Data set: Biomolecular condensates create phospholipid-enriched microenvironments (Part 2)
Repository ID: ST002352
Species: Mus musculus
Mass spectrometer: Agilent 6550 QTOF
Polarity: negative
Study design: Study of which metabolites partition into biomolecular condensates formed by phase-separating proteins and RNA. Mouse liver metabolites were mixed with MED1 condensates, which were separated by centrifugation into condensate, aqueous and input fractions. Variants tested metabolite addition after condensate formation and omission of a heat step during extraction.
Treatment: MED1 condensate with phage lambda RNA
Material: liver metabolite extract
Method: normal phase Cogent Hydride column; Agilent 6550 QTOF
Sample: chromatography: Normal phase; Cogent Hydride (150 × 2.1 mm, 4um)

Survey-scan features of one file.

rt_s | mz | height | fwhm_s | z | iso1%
111 | 605.156 | 5.2e4 | 28 | 1 | 27
112 | 621.130 | 1.2e5 | 28 | 1 | 26
113 | 165.020 | 8.3e4 | 18 | - | -
113 | 405.021 | 5.1e4 | 138 | 1 | 35
114 | 242.034 | 9.4e4 | 19 | - | -
114 | 298.024 | 6.4e4 | 34 | - | -
115 | 194.906 | 3.7e5 | 50 | - | -
115 | 191.020 | 2.4e5 | 30 | 1 | 9
115 | 302.037 | 2.0e5 | 11 | 1 | 14
115 | 130.956 | 1.5e5 | 22 | - | -
115 | 87.009 | 9.4e4 | 24 | - | -
115 | 195.906 | 6.6e4 | 49 | - | -
115 | 132.954 | 5.4e4 | 22 | - | -
116 | 57.034 | 5.5e4 | 32 | - | -
117 | 147.030 | 1.8e5 | 19 | - | -
117 | 129.019 | 1.7e5 | 30 | - | -
119 | 208.935 | 1.8e5 | 12 | - | -
119 | 210.932 | 8.0e4 | 12 | - | -
121 | 555.272 | 6.1e4 | 23 | - | -
121 | 181.051 | 6.0e4 | 22 | - | -
128 | 316.044 | 1.3e5 | 126 | - | -
129 | 144.994 | 1.2e5 | 53 | - | -
131 | 340.001 | 9.8e4 | 192 | - | -
134 | 117.929 | 7.4e4 | 204 | - | -
135 | 279.039 | 3.0e5 | 14 | 1 | 11
135 | 68.996 | 8.4e4 | 244 | - | -
136 | 243.063 | 4.1e5 | 13 | 1 | 13
136 | 381.007 | 1.6e5 | 13 | 1 | 24
136 | 293.177 | 7.4e4 | 70 | - | -
136 | 487.132 | 6.0e4 | 9 | - | -
138 | 242.177 | 1.3e5 | 24 | 1 | 18
139 | 315.042 | 1.2e6 | 124 | - | -
140 | 116.929 | 5.7e5 | 205 | - | -
141 | 157.037 | 2.9e5 | 13 | - | -
142 | 103.040 | 1.7e5 | 23 | - | -
144 | 298.060 | 7.0e4 | 19 | - | -
145 | 145.014 | 1.6e5 | 9 | - | -
145 | 136.007 | 1.2e5 | 21 | - | -
146 | 217.981 | 6.0e4 | 19 | - | -
154 | 151.026 | 3.5e5 | 16 | 1 | 8
